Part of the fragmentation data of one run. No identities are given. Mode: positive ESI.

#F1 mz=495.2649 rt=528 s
dominant [over 25%]: m/z 495.266
intermediate [5 to 25%]: m/z 493.316, 147.008, 149.090, 183.134, 413.383, 193.055, 195.140, 113.060, 191.105, 209.111, 441.270, 111.117, 315.190, 235.049, 287.313, 112.038, 201.158, 279.124, 289.057, 335.186, 439.210, 137.094, 220.929, 432.306, 477.523, 193.122, 205.814, 201.071, 167.026, 182.058, 271.079, 245.143, 247.194, 405.341, 167.109

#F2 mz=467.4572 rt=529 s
dominant [over 25%]: m/z 449.452, 450.441, 210.184, 280.298, 407.442, 465.309, 268.303, 175.937, 239.210, 163.148, 406.438
intermediate [5 to 25%]: m/z 109.108, 149.134, 242.288, 432.421, 283.310, 467.454, 209.172, 450.512, 121.102, 217.051, 405.233, 405.265, 142.122, 182.191, 202.992, 121.065, 165.057, 179.074, 425.941, 178.087, 305.145, 237.104, 249.921, 295.326, 433.430

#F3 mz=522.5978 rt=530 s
dominant [over 25%]: m/z 522.597
intermediate [5 to 25%]: m/z 186.019, 292.110, 378.218, 371.226, 278.151, 93.070, 193.144, 519.315, 293.176, 298.716, 417.379, 204.150, 133.065, 520.439, 251.052, 323.320, 480.324, 481.235, 109.108, 247.943, 167.150, 223.065, 339.339, 453.290, 123.113, 265.161, 275.168, 280.126, 343.214, 520.278, 145.063, 172.883, 178.127, 305.173, 457.305

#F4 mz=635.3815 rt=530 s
dominant [over 25%]: m/z 635.374, 251.090, 575.355, 325.160, 250.171, 633.402, 226.950, 363.262, 300.149, 249.110, 271.128, 209.079, 230.123, 393.224, 411.096, 633.466
intermediate [5 to 25%]: m/z 137.071, 137.096, 205.087, 101.877, 323.173, 388.290, 113.054, 331.292, 162.005, 209.148, 280.156, 288.935, 475.286, 633.529, 134.935, 141.091, 237.153, 574.338, 633.755, 176.143

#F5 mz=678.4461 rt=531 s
dominant [over 25%]: m/z 445.268, 446.271, 260.199, 278.214, 678.447, 226.954, 571.582, 115.073, 575.337, 139.075, 263.125, 259.286, 280.219, 365.134, 433.263, 520.515, 108.082, 348.184, 325.173, 184.073, 343.229, 262.153, 272.944, 429.221, 631.032, 249.886, 375.182, 613.472, 281.120, 345.289, 347.697, 384.936, 616.513, 339.280, 216.014, 220.930

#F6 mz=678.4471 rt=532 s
dominant [over 25%]: m/z 260.198, 445.267, 278.211, 678.440, 279.218, 226.952, 199.927, 278.245, 409.117, 335.259, 335.299, 123.045, 675.486, 507.256, 672.246, 344.173, 435.303, 175.140, 293.217, 363.216, 398.185, 263.027, 280.213, 365.332, 373.230, 504.462, 407.163, 443.350, 577.378, 609.378, 211.090, 280.296, 305.127, 459.350, 165.092, 281.146

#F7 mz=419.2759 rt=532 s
dominant [over 25%]: m/z 419.273, 392.284, 193.080
intermediate [5 to 25%]: m/z 347.282, 310.284, 175.154, 97.105, 222.020, 247.179, 291.247, 217.083, 400.324, 416.265, 417.306, 333.200, 109.067, 333.243, 340.230, 400.408, 259.119, 331.297, 237.104, 261.116, 417.151, 164.962, 278.211, 305.134, 305.169, 334.189, 171.063, 185.062, 417.236, 142.057, 177.127, 205.130, 207.098

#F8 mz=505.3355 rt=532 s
dominant [over 25%]: m/z 503.411, 502.399, 505.338, 503.333, 503.363, 415.384, 501.365, 283.082, 403.372, 333.211, 418.339, 95.084, 466.338, 419.239, 123.117, 257.146, 317.186, 304.179, 485.388, 270.317, 279.161, 349.169, 385.960, 349.236, 370.329, 266.229, 378.327, 400.304, 179.116, 195.102, 438.865, 243.118, 324.326, 233.198, 303.114, 322.147

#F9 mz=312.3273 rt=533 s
dominant [over 25%]: m/z 312.325, 271.138
intermediate [5 to 25%]: m/z 183.069, 144.081, 197.779, 283.165, 310.307, 203.037, 135.042, 181.087, 185.127, 225.043, 178.079, 243.283, 163.076, 177.082, 214.015, 157.023, 193.950, 109.102, 166.176
minor [up to 5%]: m/z 237.270

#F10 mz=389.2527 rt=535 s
dominant [over 25%]: m/z 389.250
intermediate [5 to 25%]: m/z 184.894, 277.179, 149.024, 366.950, 387.118, 387.244, 245.117, 387.228, 121.098, 372.323, 181.109, 233.116, 109.104, 357.217, 301.145, 137.059, 284.080, 325.093, 331.226, 97.066, 184.086, 279.157, 387.314, 219.134, 329.168, 223.148, 334.174, 346.866, 299.087, 229.122, 335.237, 311.161, 261.167, 341.185

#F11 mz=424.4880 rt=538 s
dominant [over 25%]: m/z 424.487
intermediate [5 to 25%]: m/z 179.071, 95.088, 133.062, 141.046, 203.182, 110.104, 305.183, 380.416, 309.303, 145.100, 357.195, 208.073, 137.057, 149.093, 209.192, 138.105, 263.227, 348.150, 201.192, 220.930, 380.319, 206.912, 136.119, 250.157, 275.303, 405.385, 121.102, 140.152, 168.070, 191.179, 238.111, 255.136, 281.136, 112.084, 279.141

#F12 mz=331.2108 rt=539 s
dominant [over 25%]: m/z 331.208, 213.229, 169.137
intermediate [5 to 25%]: m/z 218.866, 187.022, 275.121, 273.121, 245.096, 182.157, 213.017, 203.105, 219.126, 91.065, 207.029
minor [up to 5%]: m/z 116.014

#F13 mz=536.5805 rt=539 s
dominant [over 25%]: m/z 536.575
intermediate [5 to 25%]: m/z 236.120, 267.213, 494.821, 191.108, 533.312, 161.135, 401.192, 495.273, 123.043, 500.295, 501.346, 279.120, 409.253, 321.265, 123.084, 430.334, 192.174, 227.131, 270.244, 390.253, 473.317, 185.043, 263.071, 151.147, 314.180, 381.192, 109.108, 178.121, 235.135, 282.171, 340.865, 475.420, 187.150, 206.972, 235.098

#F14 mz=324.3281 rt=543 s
dominant [over 25%]: m/z 114.097, 123.077, 139.070, 151.166, 307.321, 193.091, 241.089, 112.114, 114.949, 156.991, 221.074, 225.885, 111.119, 151.063, 253.137, 300.193, 304.311, 150.064, 195.107, 102.098, 125.101, 177.124, 212.260, 267.181, 165.018, 186.220, 257.264, 211.055, 227.015, 141.141, 56.897, 97.101, 205.081, 184.210, 257.073, 266.147

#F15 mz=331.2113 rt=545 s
dominant [over 25%]: m/z 331.210
intermediate [5 to 25%]: m/z 129.025, 204.875, 273.158, 240.277, 131.974, 245.105, 132.099, 259.157, 139.105, 203.102, 253.099, 258.216, 127.077, 145.098, 271.157, 165.138, 144.992, 95.087, 191.072, 267.281, 263.136, 277.158, 156.806, 167.039

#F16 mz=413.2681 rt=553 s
dominant [over 25%]: m/z 179.105, 189.038, 159.125, 301.140, 189.014, 121.063, 135.118, 381.161, 161.127, 219.179, 354.210, 123.044, 131.084, 238.199, 307.161, 371.248, 411.466, 373.225, 327.044, 92.057, 355.170, 113.062, 151.148, 410.216, 411.264, 109.101, 139.916, 171.006, 201.164, 271.194, 349.205, 193.058, 208.142, 413.264, 105.067, 195.107

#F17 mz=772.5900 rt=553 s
dominant [over 25%]: m/z 772.585
intermediate [5 to 25%]: m/z 438.493, 226.950, 413.259, 362.929, 392.320, 430.896, 364.940, 191.116, 563.378, 413.228, 253.150, 108.092, 205.124, 505.344, 495.305, 387.235, 443.245, 251.156, 486.326, 107.082, 571.362, 125.942, 335.138, 519.248, 117.091, 310.845, 353.147, 506.332, 769.532, 95.093, 177.012, 250.185, 316.081, 395.246, 444.343

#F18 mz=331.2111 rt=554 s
dominant [over 25%]: m/z 331.209
intermediate [5 to 25%]: m/z 231.214, 241.269, 91.057, 236.048, 212.234, 182.996, 275.125, 329.181, 205.118, 122.068, 173.131, 184.110, 250.182, 125.097, 203.241
minor [up to 5%]: m/z 261.083

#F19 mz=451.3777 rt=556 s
dominant [over 25%]: m/z 449.284, 171.006, 451.371, 186.079, 189.012, 449.252, 413.266, 301.136, 145.064, 372.342, 207.133, 238.117, 170.161, 191.066, 227.057, 249.103, 281.216, 365.229, 137.112, 303.197, 331.219, 164.110, 282.168, 321.311, 388.313, 391.185, 415.254, 121.105, 135.116, 137.092, 151.097, 210.112, 251.058, 307.154, 377.293, 390.226

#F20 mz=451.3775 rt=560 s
dominant [over 25%]: m/z 451.379, 449.274, 195.091, 109.102, 114.091, 448.295, 449.280, 125.088, 335.196, 180.146, 393.188, 207.159, 220.209, 149.137, 415.299, 293.142, 377.236, 355.175, 72.924, 136.108, 184.905, 149.095, 177.169, 323.212, 426.310, 238.009, 97.103, 193.089, 239.122, 338.203, 135.116, 167.068, 167.099, 233.110, 413.266, 161.095

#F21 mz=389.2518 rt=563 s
dominant [over 25%]: m/z 389.252
intermediate [5 to 25%]: m/z 387.201, 373.227, 223.853, 386.817, 187.145, 288.810, 303.225, 127.075, 149.028, 289.141, 333.167, 248.131, 301.176, 111.082, 329.255, 341.193, 123.042, 367.828, 138.105, 274.887, 370.065, 122.101, 221.113, 319.288, 95.090, 263.110, 373.199, 387.247, 163.071, 332.220, 169.052, 169.088, 184.886, 313.169, 207.107

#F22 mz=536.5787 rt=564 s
dominant [over 25%]: m/z 536.578
intermediate [5 to 25%]: m/z 534.416, 177.160, 193.122, 481.262, 531.608, 359.158, 476.348, 192.111, 253.157, 339.152, 389.338, 143.079, 313.127, 163.147, 284.315, 333.272, 151.117, 206.091, 314.177, 399.305, 479.147, 492.546, 79.957, 153.189, 181.085, 383.298, 477.397, 97.062, 105.072, 141.016, 309.125, 533.340, 97.103, 306.171, 372.323

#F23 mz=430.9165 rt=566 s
dominant [over 25%]: m/z 429.334, 226.954, 158.965, 429.299, 123.044, 429.372, 391.288, 428.355, 429.256, 315.166
intermediate [5 to 25%]: m/z 261.190, 363.189, 429.244, 219.167, 229.185, 223.100, 193.119, 429.267, 375.316, 114.093, 306.160, 218.164, 360.324, 427.749, 346.140, 372.791, 373.310, 227.255, 251.121, 372.326, 133.103, 393.294, 371.298, 428.301, 319.148, 365.115

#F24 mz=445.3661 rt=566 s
dominant [over 25%]: m/z 445.365, 443.306, 443.339, 123.042
intermediate [5 to 25%]: m/z 387.294, 85.899, 394.151, 346.281, 191.110, 111.119, 149.998, 345.200, 121.056, 190.129, 230.114, 276.113, 149.049, 163.114, 215.105, 235.128, 386.206, 128.952, 385.280, 149.132, 249.191, 263.117, 287.124, 159.115, 196.106, 359.285, 387.217, 107.082, 251.181, 333.203, 359.259, 364.317

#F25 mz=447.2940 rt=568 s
dominant [over 25%]: m/z 447.291, 445.362, 445.335
intermediate [5 to 25%]: m/z 445.264, 181.082, 168.064, 97.064, 387.214, 177.005, 333.977, 179.103, 292.140, 261.148, 297.135, 344.387, 122.958, 387.265, 445.477, 107.966, 153.048, 177.158, 221.080, 331.164, 189.124, 295.176, 445.210, 121.063, 165.100, 205.198, 347.296, 390.224, 105.069, 179.143, 336.119, 417.244, 249.138

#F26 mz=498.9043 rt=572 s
dominant [over 25%]: m/z 496.490, 158.965, 226.951, 495.485, 478.476, 497.368, 496.316, 294.937, 495.585
intermediate [5 to 25%]: m/z 497.255, 158.984, 496.402, 457.308, 251.124, 427.004, 385.275, 481.501, 193.088, 252.909, 452.173, 433.403, 261.177, 365.160, 480.855, 331.247, 411.244, 336.335, 254.281, 484.419, 209.177, 385.123, 395.155, 496.828, 141.089, 214.116, 434.381

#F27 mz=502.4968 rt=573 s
dominant [over 25%]: m/z 500.517, 502.492
intermediate [5 to 25%]: m/z 324.319, 252.873, 392.218, 195.090, 248.165, 449.198, 109.100, 486.398, 499.326, 270.732, 320.188, 261.177, 371.218, 123.037, 207.101, 443.356, 205.090, 260.136, 319.231, 125.128, 219.137, 278.144, 485.394, 190.171, 323.169, 101.059, 181.085, 199.142, 345.182, 348.202, 457.287, 215.123, 391.331, 433.246

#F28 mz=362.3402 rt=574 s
dominant [over 25%]: m/z 305.207, 297.279, 301.242, 105.070, 131.038, 173.008, 226.951, 148.079, 307.227, 210.073, 224.094, 177.087, 345.300, 303.190, 315.158, 267.194, 328.201, 155.069, 360.196, 189.124, 237.129, 120.080, 249.107, 256.161, 301.101, 303.152, 295.115, 233.119, 261.180, 277.169, 360.316, 303.121, 304.148, 158.965, 305.162, 177.132

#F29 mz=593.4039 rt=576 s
dominant [over 25%]: m/z 593.401, 591.382
intermediate [5 to 25%]: m/z 533.383, 480.257, 213.073, 419.243, 421.260, 482.274, 149.057, 251.092, 376.211, 379.170, 494.316, 151.152, 337.288, 560.496, 236.130, 273.190, 308.149, 425.225, 491.480, 211.064, 285.144, 431.363, 168.070, 193.056, 331.204, 477.428, 152.016, 158.967, 167.072, 195.076, 195.132, 291.159, 590.871, 109.103

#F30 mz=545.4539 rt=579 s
dominant [over 25%]: m/z 545.454, 543.437, 502.486, 528.447, 455.413, 457.443, 487.381, 206.137, 527.435, 529.462, 529.375, 543.382, 489.304, 542.416, 512.793
intermediate [5 to 25%]: m/z 163.117, 235.156, 542.476, 180.116, 294.940, 331.273, 517.663, 221.081, 484.468, 211.191, 294.080, 387.244, 456.411, 219.141, 265.146, 283.122, 461.366, 490.404, 123.079, 333.269, 542.294

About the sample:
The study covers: Acropora, Porites
MS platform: maXis
Extract: 70% methanol
Transect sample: B
Method: maXis qTOF positive mode
Setting: Malden island
Material: coral or algae tissue disc
Data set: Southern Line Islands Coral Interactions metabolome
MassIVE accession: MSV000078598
